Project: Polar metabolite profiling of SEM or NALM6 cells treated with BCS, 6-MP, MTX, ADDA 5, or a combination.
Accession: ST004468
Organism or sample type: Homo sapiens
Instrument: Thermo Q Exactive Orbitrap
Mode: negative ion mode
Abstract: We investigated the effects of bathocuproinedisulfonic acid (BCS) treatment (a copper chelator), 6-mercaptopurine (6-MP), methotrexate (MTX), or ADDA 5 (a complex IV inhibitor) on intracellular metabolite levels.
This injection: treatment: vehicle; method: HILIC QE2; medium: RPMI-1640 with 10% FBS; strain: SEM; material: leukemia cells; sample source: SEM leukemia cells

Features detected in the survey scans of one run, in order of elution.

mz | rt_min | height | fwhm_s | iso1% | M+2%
357.095 | 9.53 | 1.4e5 | 6 | - | -
247.046 | 9.56 | 1.7e6 | 20 | 11 | -
292.068 | 9.56 | 1.3e6 | 18 | - | -
290.991 | 9.56 | 8.3e5 | 23 | 21 | -
392.053 | 9.56 | 5.7e5 | 15 | - | -
262.057 | 9.56 | 5.2e5 | 13 | - | -
201.022 | 9.56 | 4.9e5 | 10 | - | -
338.074 | 9.56 | 4.6e5 | 10 | - | -
159.031 | 9.56 | 3.8e5 | 9 | - | -
489.070 | 9.56 | 3.1e5 | 19 | - | -
251.041 | 9.56 | 2.9e5 | 13 | - | -
295.067 | 9.56 | 2.7e5 | 15 | - | -
226.019 | 9.56 | 2.7e5 | 4 | - | -
389.034 | 9.56 | 2.5e5 | 9 | - | -
337.991 | 9.56 | 2.1e5 | 7 | - | -
344.049 | 9.56 | 1.9e5 | 9 | - | -
277.045 | 9.56 | 1.6e5 | 10 | - | -
361.100 | 9.56 | 1.5e5 | 16 | - | -
377.073 | 9.56 | 1.4e5 | 4 | - | -
225.053 | 9.56 | 1.4e5 | 3 | - | -
71.014 | 9.58 | 1.5e6 | 6 | - | -
534.123 | 9.58 | 1.1e6 | 12 | 25 | 5
369.057 | 9.58 | 5.3e5 | 20 | - | -
344.061 | 9.58 | 5.1e5 | 11 | - | -
210.035 | 9.58 | 4.8e5 | 16 | - | -
259.046 | 9.58 | 4.0e5 | 15 | - | -
317.033 | 9.58 | 3.2e5 | 13 | - | -
259.057 | 9.58 | 2.6e5 | 9 | - | -
155.036 | 9.58 | 2.3e5 | 7 | - | -
278.999 | 9.58 | 2.2e5 | 6 | - | -
403.100 | 9.58 | 1.8e5 | 22 | - | -
393.068 | 9.58 | 1.8e5 | 13 | - | -
279.061 | 9.58 | 1.4e5 | 15 | - | -
319.079 | 9.60 | 6.4e5 | 19 | - | -
573.032 | 9.61 | 1.0e6 | 16 | 25 | 9
376.042 | 9.61 | 7.7e5 | 15 | - | -
249.062 | 9.61 | 6.4e5 | 16 | - | -
118.016 | 9.61 | 2.9e5 | 16 | - | -
171.031 | 9.61 | 2.8e5 | 41 | - | -
321.083 | 9.61 | 2.6e5 | 13 | - | -
